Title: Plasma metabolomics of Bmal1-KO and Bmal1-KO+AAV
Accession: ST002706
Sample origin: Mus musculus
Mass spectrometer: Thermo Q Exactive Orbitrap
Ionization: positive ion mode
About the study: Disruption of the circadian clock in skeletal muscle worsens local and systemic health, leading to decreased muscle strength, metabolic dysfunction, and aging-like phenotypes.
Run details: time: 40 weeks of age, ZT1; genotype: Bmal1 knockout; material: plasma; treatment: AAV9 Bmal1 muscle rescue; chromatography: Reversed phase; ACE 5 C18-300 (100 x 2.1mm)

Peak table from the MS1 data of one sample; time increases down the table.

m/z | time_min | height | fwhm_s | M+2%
83.536 | 6.49 | 1.3e5 | 86 | -
222.079 | 6.51 | 2.2e5 | 3 | -
178.089 | 6.51 | 2.0e5 | 3 | -
113.035 | 6.51 | 1.2e5 | 3 | -
88.024 | 6.54 | 4.8e5 | 83 | -
146.117 | 6.56 | 1.8e5 | 4 | -
136.076 | 6.59 | 1.0e5 | 3 | -
192.065 | 6.59 | 5.3e5 | 3 | -
82.538 | 6.60 | 7.3e5 | 228 | -
98.512 | 6.60 | 7.2e5 | 110 | -
123.080 | 6.60 | 3.1e5 | 12 | -
215.138 | 6.60 | 6.7e5 | 5 | -
160.096 | 6.61 | 4.1e5 | 3 | -
231.133 | 6.61 | 2.0e5 | 3 | -
182.078 | 6.61 | 1.2e5 | 3 | -
100.076 | 6.61 | 1.8e5 | 3 | -
285.082 | 6.63 | 2.2e5 | 3 | -
153.040 | 6.64 | 2.2e5 | 3 | -
140.107 | 6.65 | 4.6e5 | 7 | -
313.139 | 6.65 | 1.3e5 | 2 | -
158.081 | 6.65 | 1.4e5 | 3 | -
194.117 | 6.66 | 6.0e5 | 16 | -
325.088 | 6.67 | 1.5e5 | 3 | -
185.128 | 6.68 | 2.5e5 | 2 | -
144.102 | 6.68 | 9.9e4 | 3 | -
303.070 | 6.70 | 1.8e5 | 3 | -
283.128 | 6.71 | 9.9e4 | 3 | -
265.079 | 6.72 | 7.5e5 | 2 | -
117.055 | 6.72 | 3.4e5 | 3 | -
243.097 | 6.72 | 2.4e5 | 2 | -
99.044 | 6.72 | 1.9e5 | 24 | -
170.544 | 6.72 | 1.8e5 | 3 | -
185.116 | 6.72 | 1.0e5 | 21 | -
262.164 | 6.72 | 8.7e5 | 2 | -
284.146 | 6.72 | 1.7e5 | 2 | -
159.054 | 6.72 | 1.6e5 | 2 | -
150.049 | 6.72 | 1.0e5 | 2 | -
202.107 | 6.72 | 9.9e4 | 2 | -
195.122 | 6.73 | 8.9e5 | 2 | -
240.180 | 6.73 | 6.2e5 | 2 | -
145.086 | 6.73 | 1.0e5 | 3 | -
166.049 | 6.74 | 6.8e5 | 3 | -
257.146 | 6.74 | 1.3e5 | 5 | -
206.042 | 6.74 | 1.2e5 | 3 | -
212.073 | 6.74 | 1.0e5 | 3 | -
302.170 | 6.74 | 1.4e5 | 2 | -
224.110 | 6.75 | 2.2e5 | 3 | -
240.120 | 6.75 | 2.0e5 | 3 | -
300.118 | 6.75 | 1.2e5 | 3 | -
221.091 | 6.76 | 2.5e5 | 3 | -
219.098 | 6.77 | 1.1e5 | 2 | -
137.046 | 6.77 | 1.6e5 | 2 | -
298.114 | 6.78 | 2.9e5 | 3 | -
320.095 | 6.78 | 2.7e5 | 3 | -
336.069 | 6.78 | 1.4e5 | 3 | -
437.174 | 6.78 | 1.4e5 | 2 | -
166.072 | 6.78 | 1.0e5 | 2 | -
168.065 | 6.79 | 2.2e5 | 3 | -
344.096 | 6.79 | 1.2e5 | 2 | -
250.093 | 6.79 | 5.8e5 | 3 | -
106.065 | 6.81 | 7.3e5 | 3 | -
170.063 | 6.81 | 1.4e5 | 3 | -
283.103 | 6.82 | 1.0e5 | 2 | -
305.085 | 6.82 | 1.9e5 | 2 | -
151.061 | 6.82 | 1.6e5 | 2 | -
367.149 | 6.82 | 1.6e5 | 2 | -
321.058 | 6.82 | 1.1e5 | 2 | -
227.102 | 6.83 | 2.4e5 | 3 | -
146.117 | 6.84 | 7.5e5 | 3 | -
100.112 | 6.84 | 1.1e5 | 3 | -
247.166 | 6.85 | 2.9e5 | 10 | -
240.101 | 6.86 | 3.7e5 | 2 | -
217.154 | 6.86 | 1.0e5 | 2 | -
122.547 | 6.89 | 1.1e5 | 3 | -
158.586 | 6.89 | 1.4e5 | 3 | -
256.128 | 6.91 | 4.6e5 | 4 | -
269.112 | 6.92 | 1.2e5 | 3 | -
154.061 | 6.92 | 2.3e5 | 2 | -
286.102 | 6.92 | 2.1e5 | 2 | -
171.065 | 6.93 | 3.3e5 | 2 | -
122.547 | 6.93 | 2.1e5 | 2 | -
355.099 | 6.93 | 1.7e5 | 2 | -
115.075 | 6.95 | 5.2e5 | 3 | -
157.083 | 6.95 | 1.9e5 | 9 | -
135.101 | 6.95 | 1.6e5 | 5 | -
154.049 | 6.98 | 5.7e5 | 3 | -
210.112 | 6.98 | 1.3e5 | 15 | -
224.110 | 6.99 | 1.7e5 | 3 | -
221.091 | 7.00 | 2.2e5 | 3 | -
171.076 | 7.01 | 1.1e5 | 3 | -
195.076 | 7.01 | 2.0e5 | 3 | -
120.044 | 7.01 | 1.4e5 | 3 | -
187.144 | 7.04 | 3.1e5 | 3 | -
122.547 | 7.05 | 1.7e5 | 1 | -
185.128 | 7.08 | 2.7e5 | 2 | -
122.547 | 7.08 | 2.4e5 | 1 | -
183.099 | 7.09 | 1.6e5 | 5 | -
359.191 | 7.12 | 1.9e5 | 3 | -
130.065 | 7.13 | 1.6e5 | 6 | -
195.112 | 7.14 | 2.5e5 | 3 | -
178.122 | 7.14 | 3.7e5 | 7 | -
122.547 | 7.15 | 1.4e5 | 1 | -
158.081 | 7.17 | 5.5e5 | 3 | -
171.112 | 7.17 | 1.5e5 | 2 | -
180.063 | 7.17 | 1.4e5 | 3 | -
83.050 | 7.17 | 1.4e5 | 3 | -
76.040 | 7.18 | 3.4e5 | 3 | -
182.078 | 7.18 | 5.9e5 | 3 | -
85.065 | 7.18 | 1.5e5 | 4 | -
219.043 | 7.19 | 6.8e5 | 3 | 5
241.025 | 7.19 | 1.1e5 | 3 | -
111.044 | 7.20 | 1.3e5 | 5 | -
129.054 | 7.20 | 1.2e5 | 3 | -
239.148 | 7.22 | 8.3e5 | 3 | 2
284.206 | 7.22 | 5.1e5 | 3 | -
261.130 | 7.22 | 4.9e5 | 3 | -
256.175 | 7.22 | 2.5e5 | 3 | -
171.149 | 7.22 | 1.6e5 | 3 | -
136.073 | 7.23 | 1.9e5 | 3 | -
194.078 | 7.29 | 1.2e5 | 2 | -
172.096 | 7.30 | 2.3e5 | 3 | -
217.154 | 7.30 | 1.0e5 | 3 | -
166.086 | 7.33 | 4.4e5 | 3 | -
183.065 | 7.33 | 1.7e5 | 2 | -
165.054 | 7.33 | 1.6e5 | 3 | -
255.133 | 7.33 | 4.6e5 | 2 | -
237.123 | 7.33 | 3.3e5 | 2 | -
376.123 | 7.33 | 2.7e5 | 2 | -
141.091 | 7.33 | 1.7e5 | 42 | -
381.078 | 7.33 | 1.2e5 | 2 | -
158.081 | 7.34 | 2.4e5 | 3 | -
122.547 | 7.34 | 1.8e5 | 1 | -
83.050 | 7.34 | 1.7e5 | 3 | -
218.969 | 7.34 | 1.6e5 | 4 | -
231.170 | 7.34 | 2.9e5 | 2 | -
265.121 | 7.34 | 1.9e5 | 3 | -
275.109 | 7.34 | 1.0e5 | 3 | -
121.028 | 7.36 | 1.1e5 | 3 | -
279.133 | 7.41 | 8.7e5 | 3 | 2
398.177 | 7.43 | 2.7e5 | 2 | -
192.068 | 7.45 | 8.8e5 | 3 | 5
132.044 | 7.45 | 2.5e5 | 2 | -
214.050 | 7.45 | 1.6e5 | 3 | -
174.058 | 7.45 | 1.3e5 | 3 | -
158.117 | 7.46 | 4.9e5 | 2 | -
122.547 | 7.46 | 4.2e5 | 1 | -
144.065 | 7.46 | 3.2e5 | 3 | 32
237.655 | 7.46 | 1.7e5 | 2 | -
150.059 | 7.46 | 9.8e4 | 3 | -
229.154 | 7.47 | 2.0e5 | 3 | -
299.086 | 7.47 | 5.1e5 | 2 | -
344.868 | 7.48 | 1.0e5 | 2 | -
160.096 | 7.49 | 6.2e5 | 3 | -
122.547 | 7.49 | 3.3e5 | 1 | -
127.039 | 7.50 | 2.9e5 | 3 | -
311.159 | 7.50 | 1.0e5 | 2 | -
253.117 | 7.51 | 9.8e5 | 2 | 1
300.201 | 7.51 | 5.7e5 | 2 | 2
283.174 | 7.51 | 3.9e5 | 2 | -
305.156 | 7.51 | 2.5e5 | 2 | 20
328.232 | 7.51 | 2.0e5 | 2 | -
192.138 | 7.52 | 4.5e5 | 3 | -
283.126 | 7.52 | 1.2e5 | 3 | -
132.102 | 7.52 | 1.1e5 | 3 | -
338.086 | 7.53 | 1.9e5 | 3 | -
218.066 | 7.55 | 1.3e5 | 7 | -
132.044 | 7.57 | 2.3e5 | 3 | -
326.086 | 7.57 | 1.0e5 | 3 | -
150.055 | 7.57 | 1.0e5 | 3 | -
367.149 | 7.59 | 4.4e5 | 3 | 3
175.053 | 7.59 | 2.2e5 | 2 | -
370.168 | 7.59 | 2.2e5 | 3 | -
188.074 | 7.59 | 1.3e5 | 2 | -
254.135 | 7.60 | 4.3e5 | 3 | -
85.029 | 7.61 | 1.0e5 | 3 | -
264.126 | 7.61 | 1.2e5 | 2 | -
122.547 | 7.62 | 1.7e5 | 1 | -
81.521 | 7.62 | 1.6e5 | 45 | -
250.037 | 7.62 | 1.4e5 | 2 | -
254.992 | 7.62 | 1.3e5 | 3 | -
229.114 | 7.63 | 1.1e5 | 2 | -
223.107 | 7.63 | 9.9e4 | 3 | -
140.528 | 7.67 | 2.1e5 | 2 | -
231.170 | 7.67 | 1.4e5 | 3 | -
152.036 | 7.67 | 1.1e5 | 3 | -
150.055 | 7.68 | 1.2e5 | 2 | -
285.003 | 7.68 | 1.0e5 | 3 | -
229.118 | 7.70 | 1.3e5 | 3 | -
288.176 | 7.71 | 1.3e5 | 3 | -
197.128 | 7.72 | 5.1e5 | 3 | 3
413.140 | 7.72 | 1.1e5 | 2 | -
344.227 | 7.73 | 5.1e5 | 3 | 3
327.200 | 7.73 | 1.6e5 | 3 | -
349.182 | 7.73 | 1.2e5 | 3 | -
195.076 | 7.75 | 3.5e5 | 2 | -
122.547 | 7.76 | 1.0e5 | 1 | -
174.055 | 7.77 | 4.0e5 | 3 | -
232.619 | 7.77 | 2.5e5 | 2 | -
253.081 | 7.77 | 1.3e5 | 2 | -
224.091 | 7.78 | 5.8e5 | 2 | 4
